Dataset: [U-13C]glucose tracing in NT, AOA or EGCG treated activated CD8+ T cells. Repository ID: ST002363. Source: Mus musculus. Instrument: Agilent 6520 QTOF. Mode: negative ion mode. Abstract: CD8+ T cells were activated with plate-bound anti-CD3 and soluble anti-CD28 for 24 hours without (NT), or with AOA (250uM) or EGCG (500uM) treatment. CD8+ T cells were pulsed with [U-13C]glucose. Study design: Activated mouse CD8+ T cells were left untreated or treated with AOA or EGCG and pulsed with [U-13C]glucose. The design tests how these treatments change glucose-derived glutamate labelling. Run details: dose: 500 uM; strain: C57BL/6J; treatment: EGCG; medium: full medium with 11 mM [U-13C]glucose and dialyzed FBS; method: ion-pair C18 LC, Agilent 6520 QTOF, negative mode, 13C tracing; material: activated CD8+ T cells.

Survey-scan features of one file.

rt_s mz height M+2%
423 602.181 2.8e3 22
423 874.285 1.8e3 -
424 819.313 3.2e3 -
424 871.278 2.8e3 -
424 816.305 2.3e3 17
424 822.323 1.7e3 -
424 868.274 1.5e3 -
424 297.078 3.3e3 -
424 559.203 1.8e3 -
424 809.281 1.3e3 63
424 373.096 4.3e3 -
424 132.033 2.6e3 -
424 682.170 1.1e3 -
424 425.067 1.7e3 -
425 422.058 3.1e3 -
425 474.027 1.5e3 -
426 275.053 1.3e3 -
426 477.019 1.2e3 -
427 323.031 1.7e3 -
427 114.991 1.1e3 -
427 216.927 3.8e3 -
427 132.867 1.1e3 -
427 273.985 1.4e3 -
428 252.002 1.7e3 -
428 314.904 1.2e3 -
428 69.068 1.4e3 -
428 180.974 1.1e3 -
428 248.967 4.1e3 -
428 176.935 2.2e3 -
428 221.052 1.5e3 -
428 198.917 1.3e3 -
428 194.946 3.6e3 -
429 154.927 2.3e3 -
429 336.886 1.2e3 -
429 254.926 1.3e3 -
430 232.944 1.6e3 -
430 467.139 1.2e3 -
430 389.125 1.5e3 -
430 284.915 1.2e3 -
431 337.016 1.6e3 -
431 334.007 2.8e3 -
431 272.008 1.6e3 -
432 285.045 2.2e3 -
432 454.095 1.4e3 -
432 315.036 2.2e3 -
432 429.105 1.9e3 -
432 420.157 1.8e3 -
432 432.113 1.6e3 -
432 700.138 1.2e3 -
432 498.098 1.1e3 -
433 495.088 2.5e3 -
433 612.169 2.0e3 -
433 296.051 3.0e3 -
433 475.147 2.1e3 -
433 861.220 1.8e3 -
433 763.247 1.3e3 -
433 767.233 1.7e3 -
434 234.028 1.4e3 -
434 777.262 4.2e3 -
434 829.231 2.8e3 -
434 313.134 2.5e3 -
434 799.243 1.6e3 -
434 1012.298 1.3e3 -
434 616.178 2.5e3 -
434 584.167 2.2e3 -
434 122.985 1.4e3 -
434 662.182 1.2e3 -
434 714.153 1.4e3 -
434 652.154 1.1e3 -
435 744.144 1.3e3 -
435 851.214 1.1e3 -
435 521.058 1.2e3 -
435 553.070 1.2e3 -
435 501.098 1.7e3 -
435 531.088 1.9e3 -
436 956.975 2.4e3 -
436 957.970 3.4e3 -
436 281.038 2.2e3 -
436 134.037 2.0e3 -
436 135.039 1.3e3 -
436 583.056 1.4e3 -
437 348.022 1.3e3 -
438 399.995 1.2e3 -
438 239.034 1.9e3 -
438 154.927 1.9e3 -
439 216.927 1.9e3 -
439 102.956 2.2e3 -
440 69.069 1.3e3 -
440 134.865 1.3e3 -
441 193.061 1.3e3 -
441 443.036 1.2e3 -
442 132.030 3.5e3 -
442 231.081 3.4e3 -
442 221.052 2.4e3 -
442 377.085 2.1e3 -
442 439.080 1.1e3 -
442 133.030 1.1e3 -
442 193.026 3.1e3 -
442 367.105 2.4e3 -
442 482.127 1.8e3 -
442 195.032 1.4e3 -
442 422.972 2.4e3 -
442 191.019 2.1e3 -
442 219.978 1.9e3 -
442 194.029 1.2e3 -
443 466.014 1.8e3 -
443 400.990 3.8e3 -
443 494.167 2.8e3 -
443 444.032 2.8e3 -
443 357.947 1.6e3 -
443 399.154 1.4e3 -
443 198.917 1.1e3 -
443 275.986 1.7e3 -
443 371.000 1.3e3 -
444 176.935 1.9e3 -
444 379.927 1.2e3 -
445 226.983 1.1e3 -
445 197.970 3.0e3 -
445 288.084 1.9e3 -
447 306.071 2.0e3 -
447 226.984 1.1e3 -
448 308.077 3.2e3 -
448 388.125 1.2e3 -
449 275.984 1.1e3 -
450 170.833 1.2e3 -
450 114.991 1.1e3 -
450 467.141 4.2e3 -
451 451.124 3.7e3 -
451 388.120 1.2e3 -
451 226.980 1.3e3 -
451 353.147 1.9e3 -
452 391.124 3.6e3 -
452 399.153 2.4e3 -
452 229.090 1.3e3 -
454 351.072 4.4e3 -
455 353.077 1.1e3 -
455 346.056 1.8e3 -
455 307.114 1.9e3 -
457 180.973 1.4e3 -
458 154.928 1.5e3 -
459 343.090 1.2e3 -
462 116.928 1.9e3 -
463 102.956 2.0e3 -
465 382.121 1.2e3 -
466 204.970 1.9e3 -
466 505.164 1.1e3 -
466 437.184 2.7e3 -
466 211.078 2.6e3 -
466 503.150 1.2e3 -
467 401.090 3.8e3 -
467 154.973 1.9e3 -
467 521.327 4.1e3 -
467 565.291 2.8e3 -
467 489.157 2.2e3 -
467 427.155 2.1e3 -
467 249.964 1.2e3 -
467 287.096 3.8e3 -
467 445.191 3.4e3 -
467 619.303 2.7e3 -
467 967.004 1.9e3 -
467 314.123 1.4e3 -
467 309.079 3.1e3 -
467 342.151 1.4e3 -
468 334.125 2.1e3 -
468 391.039 1.2e3 -
468 242.094 1.6e3 -
470 350.157 1.3e3 -
470 296.056 2.3e3 -
471 290.037 2.7e3 -
471 222.049 3.1e3 -
471 331.114 2.4e3 -
471 212.020 2.2e3 -
471 274.020 2.1e3 -
471 252.040 1.9e3 -
472 268.055 3.9e3 -
472 252.037 1.6e3 -
472 184.001 1.3e3 -
472 213.085 4.4e3 -
473 281.068 1.5e3 -
473 203.056 1.4e3 -
473 281.071 1.5e3 -
473 187.010 1.3e3 -
473 204.972 1.2e3 -
473 154.973 1.8e3 -
474 119.036 2.6e3 -
475 102.956 1.8e3 -
475 216.927 1.2e3 -
475 69.069 1.3e3 -
476 164.956 3.5e3 -
477 131.082 1.4e3 -
477 187.011 1.2e3 -
479 154.927 1.5e3 -
479 956.976 1.4e3 -
480 327.066 2.2e3 -
485 259.021 1.5e3 -
485 657.117 2.4e3 -
485 659.121 1.9e3 -
485 640.154 3.5e3 -
485 657.113 2.2e3 -
485 655.106 2.0e3 -
